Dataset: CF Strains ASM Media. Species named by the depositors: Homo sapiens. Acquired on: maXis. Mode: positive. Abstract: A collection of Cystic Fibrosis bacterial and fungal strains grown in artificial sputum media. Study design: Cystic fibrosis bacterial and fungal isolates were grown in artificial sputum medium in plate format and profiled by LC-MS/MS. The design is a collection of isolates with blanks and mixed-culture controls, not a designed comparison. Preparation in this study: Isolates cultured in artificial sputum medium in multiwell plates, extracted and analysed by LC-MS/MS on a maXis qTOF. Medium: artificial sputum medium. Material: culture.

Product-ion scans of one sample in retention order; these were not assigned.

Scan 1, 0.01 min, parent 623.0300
Peak m/z,RelativeIntensity
196.9143,92
221.1462,99
247.9438,87
274.9295,84
287.9492,84
289.9406,105
292.9197,88
309.9509,127
331.9557,173
349.9600,105
351.9558,152
353.9496,98
371.9707,130
393.9749,279
395.9698,105
411.9842,104
413.9770,124
414.9672,92
415.9719,160
455.9881,130
475.9952,286
477.9906,373
478.9797,81
537.8501,88
540.0076,999
558.0123,244
602.0370,87
623.0312,697

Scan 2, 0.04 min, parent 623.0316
Peak m/z,RelativeIntensity
50.9405,103
250.9105,100
292.9224,77
351.9615,80
353.9571,252
373.9694,105
392.0272,85
393.9707,349
395.9581,136
413.9811,181
415.9718,218
416.9538,103
455.9857,369
457.9772,82
475.9928,368
477.9876,358
478.9952,139
494.0260,97
519.9874,86
540.0079,999
540.1253,99
541.0078,167
551.4146,99
558.0146,394
559.0137,168
593.4169,107
602.0177,136
623.0325,923

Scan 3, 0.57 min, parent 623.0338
Peak m/z,RelativeIntensity
120.0024,125
168.0012,125
248.9779,172
249.9732,146
287.9429,183
291.9413,140
295.8551,144
311.9503,123
331.9530,177
351.9590,164
352.0383,123
354.9366,127
373.9579,192
393.9692,472
413.9764,276
415.9722,271
416.9659,118
455.9857,250
456.9896,162
457.9785,144
475.9921,284
477.9935,280
495.9968,125
540.0039,760
541.0018,110
558.0143,523
569.1627,123
623.0343,999

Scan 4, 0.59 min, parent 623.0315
Peak m/z,RelativeIntensity
213.2629,83
227.9945,93
240.0663,83
253.1322,84
269.9366,83
289.9431,60
309.9603,57
331.9549,72
336.9561,83
353.9653,124
373.9767,75
391.9693,126
393.9683,144
413.9711,67
415.9768,113
433.9688,71
455.8843,83
455.9869,182
457.9733,62
475.9954,164
476.7538,93
476.9889,57
477.9867,155
478.9801,66
540.0055,616
541.0059,236
558.0107,357
623.0342,999

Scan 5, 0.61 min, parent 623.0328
Peak m/z,RelativeIntensity
139.0589,130
274.9265,92
290.9323,128
329.8525,119
331.9592,175
351.9646,120
353.9527,92
354.9424,102
356.9481,203
371.9638,132
393.9729,215
413.9829,391
415.9632,213
455.9882,151
457.9830,122
475.9934,175
477.9937,482
540.0072,999
540.0983,107
541.0128,120
558.0142,373
623.0308,926

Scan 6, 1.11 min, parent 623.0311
Peak m/z,RelativeIntensity
125.9962,197
145.1126,106
226.9722,164
246.9713,113
247.9313,139
289.9428,169
290.0100,155
292.9218,115
331.9464,130
351.9615,154
373.9684,154
393.9748,388
413.9753,179
414.9730,104
415.9743,127
455.9847,221
475.9965,368
477.9882,516
478.9974,115
510.4551,103
536.9883,115
538.4219,113
540.0073,805
541.0053,140
558.0182,346
576.8998,109
586.9844,110
623.0309,999

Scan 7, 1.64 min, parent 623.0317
Peak m/z,RelativeIntensity
177.1068,135
186.9649,135
229.9165,170
269.9361,155
289.9441,354
292.9171,149
294.9495,153
329.9590,174
331.9553,226
349.9837,137
353.9600,193
392.9707,135
393.9733,319
395.9692,135
413.9764,253
414.9771,160
415.9735,247
455.9806,251
475.4048,141
475.9911,216
477.0071,180
477.9879,653
539.8757,160
540.0020,825
558.0259,385
560.0274,186
620.7352,133
623.0319,999

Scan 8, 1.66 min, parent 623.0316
Peak m/z,RelativeIntensity
87.9938,107
232.0070,94
267.9448,99
274.9402,105
310.0150,96
310.9993,101
331.9560,132
334.0047,102
351.9603,213
354.9270,126
373.9637,111
393.9697,328
395.9773,93
413.9815,118
415.9678,94
434.0145,96
455.9844,228
457.9864,93
475.9885,342
477.9893,184
530.6089,98
540.0044,999
540.0974,96
541.0095,195
542.0256,128
558.0170,474
559.0087,162
623.0302,822

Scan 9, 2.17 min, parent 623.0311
Peak m/z,RelativeIntensity
207.9806,150
245.9432,86
269.9332,150
270.0002,96
290.9821,87
311.9480,88
333.9550,150
351.9532,107
353.9513,122
354.9269,86
371.9639,129
375.1144,99
393.9752,99
415.9669,147
416.9525,127
425.0538,91
455.9835,175
475.9984,163
477.9937,613
478.9923,84
480.7942,100
540.0059,872
541.0068,104
558.0147,320
559.0167,106
591.4464,91
621.0073,94
623.0289,999

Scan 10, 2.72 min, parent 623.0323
Peak m/z,RelativeIntensity
152.0543,94
153.0662,94
206.1015,128
236.2501,109
245.9633,94
269.9726,97
289.9495,104
291.9456,106
292.9319,98
331.8850,104
333.9706,98
352.0232,98
393.9750,157
413.9707,146
413.9798,125
414.9713,140
415.9713,103
419.9873,113
455.3878,103
455.9856,313
457.9827,112
475.9947,107
477.9842,342
540.0039,999
541.0057,139
541.0386,121
558.0145,260
623.0307,522

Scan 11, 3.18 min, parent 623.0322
Peak m/z,RelativeIntensity
114.0485,147
133.1092,144
157.0636,140
179.1206,182
187.1146,301
217.0887,189
218.8202,142
226.1316,211
240.1835,156
245.1111,152
245.1660,199
285.1257,154
287.9466,355
292.9220,161
311.1819,152
350.9762,142
354.9384,199
393.9740,334
413.9687,208
455.9908,246
475.9868,471
476.9929,147
477.9916,464
531.5760,159
540.0024,942
552.2555,159
558.0194,313
623.0325,999

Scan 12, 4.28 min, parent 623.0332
Peak m/z,RelativeIntensity
103.0081,128
125.9940,130
159.0879,165
184.9644,143
245.9290,143
289.9359,130
304.7006,135
311.9502,190
331.8670,141
332.0336,141
374.1721,148
391.9722,143
393.9685,461
395.9714,187
413.9801,335
415.9657,276
416.9660,141
438.3365,130
444.8698,137
455.0995,161
455.9854,245
475.9938,214
477.9846,284
540.0064,999
541.0103,128
558.0173,871
559.0142,159
623.0285,981

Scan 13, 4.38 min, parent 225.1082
Peak m/z,RelativeIntensity
91.0549,108
98.9790,174
99.0047,134
99.0265,122
102.0319,152
115.0355,91
121.0805,101
125.0386,160
128.0551,319
129.0422,108
134.9940,143
136.0099,145
137.1109,108
144.0538,91
152.0469,117
153.0493,131
154.0166,106
154.0585,127
170.0594,101
170.9887,120
171.0583,227
178.0392,96
179.0602,999
180.0629,129
197.0705,103
207.0585,89
208.0631,131

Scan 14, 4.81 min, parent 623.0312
Peak m/z,RelativeIntensity
116.9279,142
125.9925,199
150.0704,172
167.9996,138
186.0147,142
222.8906,144
230.9333,134
268.9847,136
274.1232,129
287.9552,159
316.7820,134
333.9464,210
347.9768,155
374.9604,131
393.9727,339
413.9789,195
415.9695,369
416.9493,136
435.9339,134
455.9867,210
457.9947,163
475.9980,218
477.9845,621
540.0069,902
547.3467,134
558.0157,367
561.2368,153
623.0358,999

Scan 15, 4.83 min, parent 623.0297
Peak m/z,RelativeIntensity
107.0825,149
151.0850,136
185.9508,134
268.9738,143
270.9432,155
287.0787,132
290.0063,159
313.9402,134
331.0005,134
331.9556,201
333.9470,139
393.9633,128
394.1219,130
395.9606,196
415.9712,151
435.9876,132
455.9861,209
457.9842,225
475.9944,298
477.9915,302
531.8684,159
540.0063,837
541.0122,149
541.9973,143
558.0210,190
602.0298,182
620.9971,130
623.0291,999

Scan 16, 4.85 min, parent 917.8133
Peak m/z,RelativeIntensity
136.0713,652
156.0462,916
166.0805,805
181.0972,583
227.1009,680
247.0430,708
262.0972,708
263.1055,708
339.0757,763
373.1344,999
398.7013,694
499.8085,624
504.3428,736
526.2809,736
577.2481,611
578.5383,694
625.3698,597
626.3541,958
642.3803,680
694.6672,638
734.9754,708
748.7385,763
805.8909,694
822.9283,611
826.9572,860
881.9541,777
882.8930,694
896.4828,638

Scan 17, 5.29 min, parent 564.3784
Peak m/z,RelativeIntensity
96.0639,360
170.1035,253
246.9711,233
263.9637,340
303.1131,200
308.1940,393
317.1111,207
331.1826,286
344.2637,313
353.2735,300
365.1635,340
369.1935,226
373.1803,240
386.1985,286
412.1614,326
414.9102,366
423.7596,420
435.1000,240
435.2244,220
436.9969,320
470.0538,493
472.0341,266
502.0284,266
508.1892,260
508.2833,353
510.9309,280
551.3068,266
564.3745,999

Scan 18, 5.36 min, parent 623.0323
Peak m/z,RelativeIntensity
89.0580,136
103.0101,131
142.9560,140
149.0081,140
168.1440,146
176.1320,146
246.9797,144
251.0994,133
261.0138,136
291.9392,207
300.9899,146
331.9630,142
336.9523,140
348.9714,144
351.9634,133
353.9507,136
393.9738,194
395.9659,217
400.6765,179
413.9820,140
438.8358,133
456.9926,142
459.0687,129
477.9844,263
540.0064,999
558.0140,398
592.8503,149
623.0335,674

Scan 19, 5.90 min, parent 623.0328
Peak m/z,RelativeIntensity
81.0382,98
121.0105,98
224.9391,104
226.9750,114
230.9545,102
245.9393,107
282.2842,195
310.0150,114
315.1514,111
329.9647,118
335.0284,118
351.9577,237
353.9573,105
393.9695,195
402.9756,104
411.7742,109
415.9771,285
455.9816,168
476.0047,264
477.9891,510
495.0159,100
518.0143,105
540.0037,999
558.0180,289
561.9576,107
592.2889,111
621.4312,111
623.0298,646

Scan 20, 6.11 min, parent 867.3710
Peak m/z,RelativeIntensity
119.0874,29
124.1422,25
184.9645,23
210.9989,24
255.1795,23
310.9890,24
342.9891,22
376.3170,27
385.7576,27
423.7069,30
437.1948,112
438.1949,22
451.0461,21
451.2994,24
452.9859,22
453.1661,999
453.2790,24
454.1709,380
455.1660,151
456.1696,48
457.7836,21
539.9961,27
592.1974,22
610.9975,21
623.0307,24
721.0096,24
746.3747,23
835.3536,23

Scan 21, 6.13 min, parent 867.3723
Peak m/z,RelativeIntensity
114.9099,35
115.0377,33
119.0853,29
189.0529,27
266.9307,27
276.8257,28
295.1921,45
296.2313,37
339.1455,44
365.1450,32
367.9956,32
397.0918,27
437.1923,154
438.2026,59
451.2141,28
453.1694,999
453.2517,29
454.1705,292
455.1681,113
456.1730,90
457.2480,27
482.1557,36
489.1824,28
551.0881,29
555.3757,29
605.5508,66
688.9844,30
793.1270,39

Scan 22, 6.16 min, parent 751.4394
Peak m/z,RelativeIntensity
109.1018,108
143.1202,109
151.0063,88
205.0499,66
213.9952,64
219.0790,95
231.0772,79
259.1099,90
280.0964,100
299.1948,64
337.2447,82
342.2019,64
387.1762,111
415.1740,68
420.9781,66
426.9540,66
433.1250,88
437.1955,999
438.1967,341
439.1944,103
453.1680,79
489.1209,92
507.0031,68
620.0673,82
652.9744,66
690.9948,72
700.3364,68
746.9725,92

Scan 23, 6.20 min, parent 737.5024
Peak m/z,RelativeIntensity
124.0802,93
133.0334,77
138.9793,98
176.1373,98
184.0753,168
185.0780,91
228.1356,82
239.0264,87
278.1534,110
282.0758,86
344.6735,127
364.7688,91
437.1944,999
438.1971,281
439.2733,108
440.1862,89
486.0524,96
583.0417,79
609.0285,93
627.4244,87
630.9447,87
644.0107,224
645.9980,93
672.3727,80
681.3663,80
682.9914,103
735.3961,79
737.5018,657

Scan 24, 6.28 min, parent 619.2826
Peak m/z,RelativeIntensity
80.0748,104
95.0846,108
95.0981,108
119.0895,106
135.1118,108
140.0123,126
155.1461,104
265.0059,235
265.0340,127
269.9359,120
283.0186,194
288.9276,126
309.9590,144
326.2130,115
349.9637,199
351.9509,135
356.7607,108
415.9653,161
455.9953,109
475.9980,170
476.0681,124
477.9857,215
527.1437,104
540.0073,999
540.9940,106
558.0188,386
559.0153,117
619.2862,156

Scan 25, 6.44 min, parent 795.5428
Peak m/z,RelativeIntensity
117.0904,111
226.9210,97
234.1768,91
236.7329,113
302.1344,115
312.0411,105
381.0202,113
381.2608,103
401.2932,93
437.1829,101
438.1778,93
445.1879,101
485.1276,75
497.1807,111
524.2310,91
545.0607,99
559.0348,79
577.3433,109
579.1358,75
612.2355,121
613.8007,77
617.2924,83
618.2657,81
660.3391,83
665.0828,83
685.8406,93
686.0905,81
795.5388,999

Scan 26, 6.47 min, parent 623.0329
Peak m/z,RelativeIntensity
133.0288,97
137.0178,97
152.8176,117
181.9569,97
190.1641,112
238.0869,102
242.0663,112
270.9435,117
288.0094,104
289.2589,128
289.9423,149
308.1942,97
312.0133,104
324.2485,99
354.7324,130
367.2293,105
381.8825,97
393.9674,186
415.1008,113
415.9766,353
438.2009,104
475.9918,188
477.9909,271
495.9962,123
540.0048,590
540.0493,159
558.0171,368
623.0316,999

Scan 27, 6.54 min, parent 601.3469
Peak m/z,RelativeIntensity
104.1047,118
105.1111,142
123.0816,146
146.9832,92
149.1347,132
184.0764,94
219.1469,114
246.9834,94
273.0717,92
282.2812,199
283.2830,108
285.2133,96
300.9824,120
321.1531,136
322.2713,377
323.1585,999
323.2752,96
323.3029,100
324.1595,140
339.1680,110
339.2975,159
351.3566,116
367.0434,122
471.2669,120
483.2538,267
484.2539,245
487.3032,104
542.3249,166

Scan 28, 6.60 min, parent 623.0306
Peak m/z,RelativeIntensity
109.0996,222
168.0006,168
195.0302,168
240.2262,198
250.9228,198
275.0883,186
283.0186,494
308.0997,180
322.2760,436
327.9635,225
331.1825,195
347.1798,186
371.1592,244
387.1325,201
415.9936,174
441.2343,216
455.9925,168
459.2472,183
475.9940,259
477.9930,542
540.0037,999
540.0692,186
541.0048,399
555.0983,262
558.0176,527
588.0436,189
621.3052,402
623.0329,926

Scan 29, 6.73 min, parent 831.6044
Peak m/z,RelativeIntensity
99.0820,140
104.1074,382
117.0925,799
118.1002,146
125.0077,149
157.1208,104
175.1324,324
184.0746,120
185.0729,118
186.0775,100
233.1721,164
251.1881,142
320.1172,115
390.7599,144
390.9564,104
391.1883,158
419.2550,122
426.3672,138
437.2182,122
459.2495,251
505.3175,111
518.2552,107
518.3212,999
519.3268,495
520.3390,124
555.0999,115
575.5025,144
721.1759,127

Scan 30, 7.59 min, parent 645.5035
Peak m/z,RelativeIntensity
89.0618,69
120.0873,70
120.9690,77
163.0613,63
176.0687,59
224.1271,60
268.1694,59
304.0034,53
310.1831,72
323.2531,125
324.2712,79
342.2107,71
343.2212,90
344.1201,59
344.1902,62
345.1845,58
345.2375,999
345.2864,67
346.2411,198
347.2234,97
374.1028,51
379.1952,61
387.2112,64
412.1899,60
471.3221,66
587.3985,68
605.1738,53
634.3796,51

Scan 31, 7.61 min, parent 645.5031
Peak m/z,RelativeIntensity
53.9634,149
104.1085,165
106.0524,106
145.0240,124
180.0766,129
193.0780,124
228.0003,108
247.1147,122
264.2727,154
283.1817,161
286.0490,115
291.2093,117
311.9884,138
314.1234,103
319.2278,113
330.2029,103
339.2113,140
345.2372,999
346.2389,517
349.2757,106
375.2413,117
379.2103,106
388.2010,110
407.2645,156
458.2339,124
483.4915,113
486.2886,140
517.3809,103

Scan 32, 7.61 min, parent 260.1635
Peak m/z,RelativeIntensity
100.9904,88
116.9816,95
118.0656,107
119.0200,77
120.0763,85
130.0694,92
133.0535,111
134.0095,114
142.0637,83
144.8708,86
146.0608,328
147.0697,402
149.1852,64
156.0783,80
158.0589,62
160.0847,59
161.0544,61
162.0550,85
168.0588,55
175.0640,999
176.0679,89
183.0901,70
186.0553,61
186.0933,86
188.0715,318
191.0916,82
200.0704,74
260.1620,559

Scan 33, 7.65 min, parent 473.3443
Peak m/z,RelativeIntensity
113.0612,99
127.0403,87
131.0848,84
133.1021,80
152.0812,90
171.0277,89
175.1493,97
188.0809,66
189.1265,77
215.1509,115
217.1206,75
223.0955,96
224.8060,71
244.9447,82
250.2244,89
254.9983,108
333.1571,89
342.2456,84
343.1766,66
358.1436,84
382.2086,66
388.2208,75
419.7264,94
422.2021,97
432.5124,80
439.3689,90
465.3808,77
473.3444,999

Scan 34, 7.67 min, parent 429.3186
Peak m/z,RelativeIntensity
91.0519,76
95.0865,83
109.0769,78
121.0980,85
150.0607,64
153.0929,68
168.1002,70
209.1376,77
239.0356,80
265.0664,50
297.0597,56
309.2735,70
311.2925,53
319.1145,58
327.0789,68
345.2236,62
352.3030,83
354.3169,76
355.1893,83
357.2227,60
358.1965,66
368.3845,66
374.2143,64
384.3220,65
413.2722,81
414.3438,52
427.2454,53
429.3176,999

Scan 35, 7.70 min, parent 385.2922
Peak m/z,RelativeIntensity
79.0571,141
115.9308,82
121.0982,99
123.1190,74
157.0263,76
163.1479,78
173.1264,118
184.0762,108
191.0014,76
197.9900,126
233.0380,118
242.2831,74
264.2680,78
265.1444,88
278.1537,93
282.2365,108
283.1155,101
291.1659,112
324.3230,440
325.2842,76
325.3291,245
327.0746,160
327.1620,129
345.2396,95
357.2270,107
368.3583,95
383.2127,108
385.2912,999

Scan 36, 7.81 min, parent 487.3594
Peak m/z,RelativeIntensity
134.0233,80
179.0739,91
184.0796,164
189.1237,118
194.0792,100
194.1152,84
198.0651,118
207.0413,121
218.1264,121
242.2888,116
284.1862,70
295.1201,84
317.2988,102
328.2085,73
343.2097,80
357.2863,105
366.7150,68
366.9130,95
371.1594,109
371.2168,82
373.1573,70
375.1876,111
410.8912,95
413.1710,75
433.4761,109
445.0371,96
484.6813,75
487.3610,999

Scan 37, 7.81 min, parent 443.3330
Peak m/z,RelativeIntensity
95.0826,95
102.0921,131
105.0721,156
109.0685,92
140.0687,103
150.1264,99
163.1145,85
165.0880,118
166.9809,90
182.1204,127
209.1116,106
226.1043,99
234.1556,134
241.8528,95
279.1596,124
283.2622,168
293.1189,122
297.2000,92
321.2271,88
327.2548,94
338.1647,85
340.3087,124
341.3246,125
406.8556,127
424.3860,85
440.4278,90
441.3168,85
443.3337,999

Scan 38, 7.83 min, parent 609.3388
Peak m/z,RelativeIntensity
104.1086,65
109.0998,50
173.0983,65
173.1192,69
184.0726,112
193.0893,50
263.1573,56
264.2710,51
266.2524,75
268.1403,64
274.1203,47
279.1889,50
283.2758,76
311.2591,57
315.2064,46
316.3545,52
317.0620,59
321.2401,57
341.0115,60
377.2431,50
388.7346,55
423.2203,61
424.8330,55
437.7375,57
467.3877,61
471.9268,59
522.2266,47
609.3386,999

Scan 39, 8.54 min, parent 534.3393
Peak m/z,RelativeIntensity
81.0381,70
107.0887,79
115.0525,69
166.0523,73
220.1096,104
222.1053,70
222.9737,70
264.2699,206
265.0791,73
279.1751,67
282.2810,102
282.3127,93
302.1794,77
310.1058,124
328.1976,82
330.1487,70
343.2391,85
366.1494,66
366.1822,81
390.9279,92
413.3972,67
422.2094,389
423.2090,122
428.3181,70
478.2814,112
479.2915,110
532.3751,144
534.3400,999

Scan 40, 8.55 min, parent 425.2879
Peak m/z,RelativeIntensity
111.0686,41
124.9431,32
133.0450,56
136.1004,33
146.9360,37
151.1146,32
153.0906,45
154.0538,37
159.0224,42
163.0208,38
184.0754,74
184.1652,44
184.8862,42
189.0967,35
195.1055,37
196.0980,34
218.9996,39
249.1599,32
269.2939,38
273.1799,30
277.2162,30
281.1587,30
281.3054,41
303.3248,40
381.1839,30
383.2397,35
423.7563,44
425.2890,999

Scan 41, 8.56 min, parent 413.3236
Peak m/z,RelativeIntensity
93.0718,57
95.9550,86
102.0602,51
119.0875,101
125.0031,95
145.1057,101
153.0537,141
160.0749,63
172.0616,63
183.0716,53
184.0728,388
189.0338,83
250.2594,57
264.2614,65
285.2600,60
327.0827,96
334.1635,60
337.1498,57
338.2055,90
339.1200,63
340.3071,54
341.1951,66
359.2246,42
379.2962,50
380.3344,93
393.9293,110
411.3795,59
413.3232,999

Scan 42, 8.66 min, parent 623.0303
Peak m/z,RelativeIntensity
89.0599,180
100.0936,180
117.0911,215
184.0707,249
231.8889,180
242.1435,187
255.1602,202
264.2715,519
265.2722,230
283.2722,193
287.9418,187
310.6874,230
359.3297,193
366.1748,199
393.9683,463
395.9691,212
413.9877,184
455.9869,389
475.9836,240
477.9859,289
488.2460,190
506.3672,202
517.3450,196
540.0030,999
558.0103,361
621.3286,199
621.3852,255
623.0270,588

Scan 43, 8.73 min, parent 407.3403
Peak m/z,RelativeIntensity
105.0680,77
107.0867,81
109.1059,77
125.0941,52
136.1164,92
141.0538,87
145.0145,52
147.1142,55
160.1199,75
172.1422,76
182.0814,79
184.0741,150
186.8806,54
187.1525,51
198.9165,72
199.1100,55
229.2056,77
237.1460,66
243.9005,70
251.0206,84
251.1592,51
252.9613,91
264.2610,65
288.0902,79
308.2848,54
360.8460,79
387.2305,62
407.3399,999

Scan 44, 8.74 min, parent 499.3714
Peak m/z,RelativeIntensity
85.0301,142
107.0497,271
120.0961,150
148.1165,132
163.1101,213
163.1277,138
167.0734,136
181.1224,223
190.1211,195
191.1220,134
194.1180,134
208.1385,182
217.1042,138
218.1205,188
234.1109,176
235.1154,156
236.1286,999
236.1748,132
237.1310,229
252.1238,126
254.1390,454
255.1570,138
368.3461,120
385.2186,152
390.1762,126
431.3019,154
439.3272,130
496.2063,134

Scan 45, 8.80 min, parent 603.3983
Peak m/z,RelativeIntensity
107.0847,117
109.0997,130
178.1321,117
207.9974,173
214.0794,97
214.9907,133
223.1402,101
234.1101,112
239.1309,101
252.1255,113
260.1731,126
269.1517,99
309.1267,117
313.0430,104
329.2214,97
361.2114,137
388.2093,106
410.2696,108
413.1631,112
475.3138,99
477.3008,112
491.2708,167
492.2751,106
517.3252,133
522.4034,119
539.3956,113
543.3795,344
603.3937,999

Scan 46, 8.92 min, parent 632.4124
Peak m/z,RelativeIntensity
184.1111,114
184.9008,103
189.0692,88
219.1318,96
252.2789,116
253.1270,106
270.1065,106
290.1351,140
299.1567,88
308.1449,88
311.1075,104
402.2658,103
408.2082,95
414.2791,91
451.2232,95
460.2657,127
461.2752,103
464.2696,96
469.3304,91
506.3430,90
517.2999,95
531.9377,104
567.1581,106
570.3723,150
572.3887,245
576.3806,171
630.4294,142
632.4092,999

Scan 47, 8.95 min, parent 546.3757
Peak m/z,RelativeIntensity
161.0572,94
179.1042,105
189.0584,92
192.1403,107
195.0666,107
211.1549,97
213.1614,99
217.1256,112
218.1237,110
225.0149,99
225.0788,97
267.0736,107
279.1922,99
304.1091,92
307.0752,100
322.1295,127
322.1634,120
378.2219,120
432.2403,109
434.2532,371
435.2564,269
437.2238,95
465.3042,119
468.3622,100
489.3124,119
544.3740,261
544.5140,92
546.3765,999

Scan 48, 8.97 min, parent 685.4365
Peak m/z,RelativeIntensity
142.0855,115
147.1146,124
165.1141,136
182.0539,130
184.0760,541
231.2422,113
237.1131,115
251.1348,121
260.1674,130
268.1310,126
269.1117,113
302.1804,115
318.1673,117
321.1319,124
360.1828,117
402.2987,126
435.2827,185
445.2943,162
447.2933,134
455.2914,121
491.3401,132
547.4745,128
559.3987,162
607.4487,164
609.4259,126
628.4255,117
630.4096,190
685.4371,999

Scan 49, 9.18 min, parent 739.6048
Peak m/z,RelativeIntensity
87.0474,59
138.0600,57
164.0078,214
165.0142,54
184.0730,313
185.0754,47
186.0801,56
246.1100,49
265.2479,67
275.2801,47
289.1409,52
381.2983,999
382.3002,401
413.2064,54
558.4913,97
575.5004,73
599.5021,122
601.5231,67
603.6349,50
661.8839,53
682.4802,156
683.4766,64
692.2286,48
694.9982,54
695.4550,69
697.4724,101
736.4236,70
736.4988,56

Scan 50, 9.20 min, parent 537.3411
Peak m/z,RelativeIntensity
95.0904,81
139.0755,151
165.0549,81
181.1240,92
186.9650,80
193.0501,118
208.1327,110
211.0597,101
213.0757,290
218.1237,95
236.1305,171
237.1277,127
239.0856,86
250.1385,80
252.2758,110
254.1357,173
258.1580,91
264.2691,999
265.2717,180
276.1315,85
281.2986,94
282.2792,328
283.2867,121
328.3384,87
408.2726,82
425.2076,100
535.3272,101
537.3396,389

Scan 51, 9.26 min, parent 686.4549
Peak m/z,RelativeIntensity
107.0510,90
136.1094,77
149.0566,137
163.1121,95
169.0860,87
184.0717,111
205.1226,98
219.1723,95
222.1077,86
231.1579,77
237.2745,84
249.1124,77
279.1232,999
280.1274,200
285.2729,79
298.1464,80
335.1868,259
336.1895,144
445.1847,721
446.1809,362
447.1880,95
447.2878,155
455.2858,87
501.2489,139
527.3029,77
547.4738,99
549.4858,412
557.3128,100
